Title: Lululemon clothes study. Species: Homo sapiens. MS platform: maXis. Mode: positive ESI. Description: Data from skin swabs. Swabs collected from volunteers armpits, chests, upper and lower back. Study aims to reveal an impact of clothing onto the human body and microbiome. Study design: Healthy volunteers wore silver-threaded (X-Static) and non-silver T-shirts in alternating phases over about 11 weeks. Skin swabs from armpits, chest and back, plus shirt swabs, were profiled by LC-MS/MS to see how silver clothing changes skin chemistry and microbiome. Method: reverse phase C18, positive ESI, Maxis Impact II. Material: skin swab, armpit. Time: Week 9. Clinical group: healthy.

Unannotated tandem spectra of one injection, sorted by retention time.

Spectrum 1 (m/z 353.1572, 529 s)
#ProductMz | Abundance
211.089 | 24
340.656 | 4
351.213 | 15
353.155 | 100

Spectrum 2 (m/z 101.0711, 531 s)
#ProductMz | Abundance
101.072 | 100
101.087 | 19

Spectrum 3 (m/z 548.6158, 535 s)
#ProductMz | Abundance
81.041 | 12
117.091 | 14
157.115 | 14
225.101 | 15
296.331 | 16
297.341 | 13
298.346 | 28
536.990 | 11
546.596 | 18
548.610 | 100

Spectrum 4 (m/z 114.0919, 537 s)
#ProductMz | Abundance
114.071 | 15
114.092 | 100

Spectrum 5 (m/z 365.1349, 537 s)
#ProductMz | Abundance
109.067 | 37
159.116 | 23
165.089 | 25
244.888 | 25
251.035 | 16
253.071 | 25
262.025 | 21
308.253 | 19
321.207 | 30
365.139 | 100

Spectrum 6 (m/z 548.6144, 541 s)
#ProductMz | Abundance
199.171 | 11
233.077 | 14
233.177 | 12
235.158 | 11
296.329 | 22
298.342 | 11
364.263 | 14
466.564 | 11
546.597 | 16
548.610 | 100

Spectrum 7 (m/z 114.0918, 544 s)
#ProductMz | Abundance
97.040 | 18
114.090 | 100

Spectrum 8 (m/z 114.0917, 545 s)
#ProductMz | Abundance
113.061 | 20
113.952 | 13
114.031 | 17
114.093 | 100

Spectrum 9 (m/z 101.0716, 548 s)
#ProductMz | Abundance
101.072 | 100

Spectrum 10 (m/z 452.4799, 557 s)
#ProductMz | Abundance
101.056 | 27
128.159 | 26
225.205 | 26
228.237 | 30
283.145 | 25
405.259 | 24
417.095 | 29
435.224 | 28
450.199 | 25
452.486 | 100

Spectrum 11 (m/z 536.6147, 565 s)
#ProductMz | Abundance
211.092 | 74
253.118 | 84
265.275 | 100
282.280 | 90
299.356 | 68
300.287 | 77
325.814 | 81
337.096 | 87
360.014 | 97
532.307 | 74

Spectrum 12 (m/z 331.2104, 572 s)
#ProductMz | Abundance
149.059 | 100
170.965 | 20
193.086 | 27
223.095 | 21
288.936 | 18
312.336 | 22
329.163 | 23
329.197 | 23
329.228 | 39
331.212 | 27

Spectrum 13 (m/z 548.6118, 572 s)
#ProductMz | Abundance
101.073 | 24
173.157 | 12
232.069 | 12
296.323 | 11
307.157 | 12
342.748 | 12
493.019 | 14
515.322 | 11
546.599 | 19
548.611 | 100

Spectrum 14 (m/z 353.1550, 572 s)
#ProductMz | Abundance
83.088 | 22
103.075 | 19
113.057 | 14
307.251 | 22
310.159 | 14
337.291 | 15
347.431 | 5
351.157 | 16
351.224 | 18
353.156 | 100

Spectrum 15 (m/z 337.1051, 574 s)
#ProductMz | Abundance
154.088 | 8
165.098 | 8
183.061 | 8
184.000 | 6
208.908 | 6
243.849 | 7
289.113 | 6
321.183 | 7
335.189 | 4
337.107 | 100

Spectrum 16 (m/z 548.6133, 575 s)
#ProductMz | Abundance
101.071 | 23
173.154 | 18
272.200 | 14
298.348 | 37
299.347 | 12
513.420 | 11
529.001 | 13
542.094 | 9
545.484 | 9
548.614 | 100

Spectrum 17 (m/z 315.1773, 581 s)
#ProductMz | Abundance
80.950 | 32
141.134 | 19
148.930 | 16
149.061 | 15
162.099 | 27
175.112 | 27
296.233 | 34
299.095 | 19
310.078 | 18
315.180 | 100

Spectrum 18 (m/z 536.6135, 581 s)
#ProductMz | Abundance
135.008 | 17
142.099 | 12
175.130 | 15
240.270 | 15
254.995 | 14
284.328 | 13
365.188 | 14
476.446 | 18
510.757 | 15
536.613 | 100

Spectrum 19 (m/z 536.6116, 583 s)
#ProductMz | Abundance
189.991 | 8
208.172 | 8
217.063 | 11
221.089 | 13
281.297 | 10
293.170 | 9
298.346 | 9
362.006 | 9
502.281 | 10
536.611 | 100

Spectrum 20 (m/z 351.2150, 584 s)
#ProductMz | Abundance
101.051 | 34
151.096 | 30
168.958 | 22
349.170 | 15
349.205 | 40
349.254 | 27
351.212 | 100

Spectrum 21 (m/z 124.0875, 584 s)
#ProductMz | Abundance
107.088 | 7
124.088 | 100

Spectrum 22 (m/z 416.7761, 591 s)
#ProductMz | Abundance
136.945 | 18
162.998 | 18
171.134 | 29
216.113 | 26
217.929 | 20
299.136 | 23
353.219 | 22
399.262 | 29
415.220 | 20
415.265 | 100

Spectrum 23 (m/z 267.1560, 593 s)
#ProductMz | Abundance
206.892 | 15
231.059 | 24
267.158 | 100

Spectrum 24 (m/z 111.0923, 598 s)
#ProductMz | Abundance
79.018 | 62
88.005 | 33
91.029 | 30
97.014 | 27
97.952 | 27
98.962 | 41
100.013 | 100
102.958 | 27
109.020 | 33
111.094 | 50

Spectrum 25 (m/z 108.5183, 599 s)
#ProductMz | Abundance
79.016 | 51
87.004 | 42
89.001 | 38
90.955 | 42
92.952 | 42
97.028 | 59
98.016 | 100
99.947 | 37
101.011 | 62
107.010 | 73

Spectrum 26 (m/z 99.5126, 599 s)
#ProductMz | Abundance
78.998 | 48
79.018 | 42
79.998 | 40
87.006 | 47
88.004 | 80
88.023 | 42
90.002 | 46
97.009 | 100
97.029 | 45
97.953 | 62

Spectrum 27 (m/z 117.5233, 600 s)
#ProductMz | Abundance
98.950 | 44
115.955 | 100

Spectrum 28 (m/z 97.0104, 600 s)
#ProductMz | Abundance
87.006 | 56
88.008 | 100
94.946 | 42
